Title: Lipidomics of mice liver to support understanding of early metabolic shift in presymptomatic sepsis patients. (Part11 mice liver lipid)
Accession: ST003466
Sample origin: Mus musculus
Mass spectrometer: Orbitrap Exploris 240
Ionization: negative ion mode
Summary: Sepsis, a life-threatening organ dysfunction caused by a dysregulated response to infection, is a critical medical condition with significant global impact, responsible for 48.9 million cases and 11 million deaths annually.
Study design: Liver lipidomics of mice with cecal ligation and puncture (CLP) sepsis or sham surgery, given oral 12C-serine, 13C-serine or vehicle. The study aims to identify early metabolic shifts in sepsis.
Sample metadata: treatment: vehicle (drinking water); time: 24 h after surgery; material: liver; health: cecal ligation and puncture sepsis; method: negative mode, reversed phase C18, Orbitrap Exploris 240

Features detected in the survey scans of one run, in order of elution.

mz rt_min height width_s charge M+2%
929.130 6.16 7.4e4 4 - -
828.479 6.17 1.4e5 7 1 -
570.846 6.17 1.3e5 12 - -
938.212 6.17 1.0e5 3 - -
890.449 6.17 8.9e4 4 - -
994.046 6.18 2.8e5 8 1 66
508.876 6.18 1.6e5 8 - -
992.048 6.18 1.4e5 7 1 -
954.079 6.18 1.1e5 7 - -
212.911 6.18 8.0e4 4 - -
979.077 6.19 2.4e5 7 1 107
446.905 6.19 7.9e4 10 - -
823.549 6.20 8.5e4 6 - -
257.819 6.22 8.6e4 6 - -
308.907 6.22 8.1e4 8 - -
322.887 6.23 8.8e4 7 - -
769.148 6.24 1.9e5 5 1 -
229.920 6.24 1.5e5 5 - -
808.037 6.25 3.9e5 4 1 110
771.517 6.25 1.9e5 10 1 -
607.328 6.25 1.9e5 18 - -
770.189 6.25 1.1e5 6 1 -
812.033 6.26 2.7e5 7 - -
742.155 6.26 1.7e5 8 1 56
857.057 6.26 1.2e5 5 - -
1085.472 6.26 1.0e5 7 - -
870.047 6.26 1.0e5 6 - -
878.076 6.26 9.3e4 5 - -
816.072 6.26 8.6e4 6 - -
755.174 6.28 3.9e5 6 1 43
808.513 6.28 3.0e5 7 1 -
771.146 6.28 2.8e5 6 1 87
910.521 6.28 2.1e5 8 - -
203.082 6.28 2.0e5 5 - -
203.074 6.28 1.8e5 6 - -
849.122 6.28 1.4e5 6 - -
886.517 6.28 1.3e5 6 - -
978.507 6.28 1.3e5 9 1 -
774.068 6.28 1.2e5 5 - -
952.504 6.28 1.2e5 10 1 -
988.534 6.28 1.2e5 9 - -
758.148 6.28 1.2e5 5 - -
775.066 6.28 1.1e5 6 1 -
760.148 6.28 1.1e5 5 - -
1007.149 6.28 9.3e4 10 - -
962.474 6.28 8.5e4 10 1 -
1025.508 6.29 3.3e5 8 1 -
843.549 6.29 3.1e5 7 1 -
963.537 6.29 2.8e5 7 1 -
1092.492 6.29 2.8e5 7 1 -
639.127 6.29 2.5e5 5 1 46
940.539 6.29 2.1e5 6 1 -
768.188 6.29 1.9e5 6 - -
1030.522 6.29 1.5e5 9 - -
885.518 6.29 1.2e5 6 - -
850.122 6.29 1.2e5 5 - -
974.492 6.29 1.2e5 9 1 -
1041.488 6.29 1.1e5 6 1 -
208.977 6.29 1.1e5 14 - -
1108.467 6.29 9.7e4 8 - -
880.527 6.29 9.4e4 7 - -
1082.466 6.29 9.4e4 8 - -
868.047 6.29 9.1e4 8 1 -
753.542 6.29 8.4e4 5 - -
878.522 6.30 4.3e5 8 - -
228.960 6.30 2.5e5 18 - -
1014.478 6.30 2.1e5 9 1 -
1154.462 6.30 1.9e5 7 1 -
933.126 6.30 1.9e5 14 - -
946.493 6.30 1.7e5 9 1 -
773.068 6.30 1.2e5 6 - -
1030.458 6.30 1.2e5 6 - -
512.166 6.30 1.1e5 14 - -
504.135 6.30 9.7e4 16 - -
322.887 6.30 9.6e4 3 - -
461.115 6.30 8.0e4 5 - -
1086.475 6.31 2.1e5 8 1 -
1031.532 6.31 2.1e5 6 1 -
911.530 6.31 1.9e5 8 1 -
823.063 6.31 1.7e5 6 - -
964.076 6.31 1.7e5 6 - -
963.080 6.31 1.6e5 5 - -
843.150 6.31 1.4e5 5 - -
1017.485 6.31 1.4e5 5 - -
212.911 6.31 1.1e5 5 - -
842.146 6.31 9.8e4 5 - -
1013.492 6.31 9.6e4 5 - -
900.498 6.31 8.6e4 7 - -
239.903 6.31 8.3e4 12 - -
1056.524 6.31 8.1e4 5 - -
1008.528 6.31 7.9e4 6 1 -
754.178 6.31 7.4e4 6 - -
727.108 6.32 4.3e5 5 1 62
812.545 6.32 3.5e5 7 1 17
818.530 6.32 2.8e5 8 1 -
884.518 6.32 2.8e5 8 - -
204.974 6.32 2.4e5 20 - -
960.539 6.32 1.1e5 8 - -
313.054 6.32 9.9e4 17 - -
1222.450 6.32 9.0e4 8 1 -
968.485 6.32 8.4e4 9 1 -
804.104 6.32 8.4e4 5 - -
1008.149 6.32 8.3e4 6 - -
881.156 6.32 7.5e4 5 - -
893.156 6.33 4.2e5 5 1 82
252.996 6.33 2.6e5 16 - -
879.525 6.33 1.9e5 8 - -
931.149 6.33 1.4e5 6 1 -
1040.479 6.33 1.2e5 8 - -
853.133 6.33 1.1e5 7 1 -
948.490 6.33 9.0e4 5 - -
880.155 6.33 7.9e4 5 - -
235.926 6.34 4.2e5 3 - -
215.868 6.34 3.2e5 9 - -
239.949 6.34 3.1e5 5 - -
225.897 6.34 2.5e5 5 - -
229.921 6.34 2.0e5 3 - -
231.917 6.34 1.4e5 9 - -
952.051 6.34 1.4e5 3 - -
313.968 6.34 1.0e5 7 - -
954.050 6.34 9.9e4 3 1 -
271.921 6.34 9.7e4 9 - -
263.889 6.34 9.2e4 10 - -
246.965 6.34 7.3e4 17 - -
934.127 6.35 1.8e5 12 1 54
608.331 6.35 1.1e5 18 - -
465.247 6.35 8.3e4 16 - -
211.949 6.35 8.3e4 12 - -
254.957 6.36 1.8e5 12 - -
565.281 6.36 1.1e5 18 - -
257.955 6.36 7.5e4 13 - -
221.842 6.39 2.8e5 16 - -
261.892 6.39 1.3e5 11 - -
502.137 6.39 1.2e5 19 - -
219.845 6.41 4.5e5 13 - -
205.840 6.41 2.6e5 14 - -
207.837 6.41 2.2e5 16 - -
494.106 6.41 7.3e4 10 - -
257.819 6.42 1.3e5 11 - -
255.822 6.42 1.3e5 11 - -
769.148 6.42 9.3e4 7 1 -
308.907 6.44 7.8e4 11 - -
830.495 6.47 4.1e5 8 1 -
733.481 6.47 4.0e5 13 1 -
864.162 6.47 1.4e5 5 1 -
812.523 6.47 1.4e5 5 - -
820.463 6.47 7.9e4 3 - -
867.452 6.47 7.8e4 4 - -
1028.440 6.47 7.8e4 3 - -
855.056 6.48 1.3e5 5 - -
934.438 6.48 1.2e5 7 - -
960.453 6.49 2.5e5 5 1 -
834.116 6.49 1.2e5 3 - -
898.481 6.49 1.2e5 5 - -
849.123 6.50 4.2e5 7 1 54
892.464 6.50 3.1e5 6 1 -
868.047 6.50 2.9e5 5 1 101
876.575 6.50 2.8e5 7 1 -
773.534 6.50 2.7e5 7 - -
754.178 6.50 2.7e5 5 - -
878.076 6.50 2.4e5 6 1 90
804.479 6.50 2.0e5 7 - -
831.044 6.50 1.6e5 3 - -
813.192 6.50 1.5e5 5 - -
768.188 6.50 1.5e5 5 - -
796.511 6.50 1.1e5 7 - -
859.056 6.50 9.2e4 4 - -
765.096 6.50 8.4e4 3 - -
745.151 6.50 8.0e4 3 - -
858.057 6.50 7.3e4 4 - -
771.146 6.51 4.5e5 5 1 101
841.072 6.51 4.1e5 3 - -
742.155 6.51 3.1e5 6 1 -
826.100 6.51 2.8e5 4 - -
816.071 6.51 2.8e5 4 - -
843.068 6.51 1.9e5 3 1 -
856.056 6.51 1.5e5 6 - -
866.448 6.51 1.4e5 7 - -
766.095 6.51 1.4e5 4 1 -
227.496 6.51 1.2e5 7 - -
759.169 6.51 1.2e5 6 - -
872.043 6.51 1.0e5 3 - -
753.156 6.51 9.8e4 8 - -
776.066 6.53 4.2e5 5 1 -
842.147 6.53 3.9e5 5 1 71
203.074 6.53 2.6e5 5 - -
783.099 6.53 1.2e5 5 - -
209.834 6.53 1.1e5 14 - -
203.087 6.54 5.0e5 7 - -
774.507 6.54 2.2e5 8 - -
930.502 6.54 1.9e5 7 - -
838.560 6.54 1.8e5 8 - -
857.056 6.54 1.6e5 5 - -
611.132 6.54 1.6e5 6 - -
781.066 6.54 1.3e5 7 - -
568.088 6.54 1.3e5 4 - -
769.189 6.54 1.0e5 6 - -
868.532 6.55 4.3e5 8 1 -
594.185 6.55 3.5e5 4 - -
594.060 6.55 2.7e5 5 - -
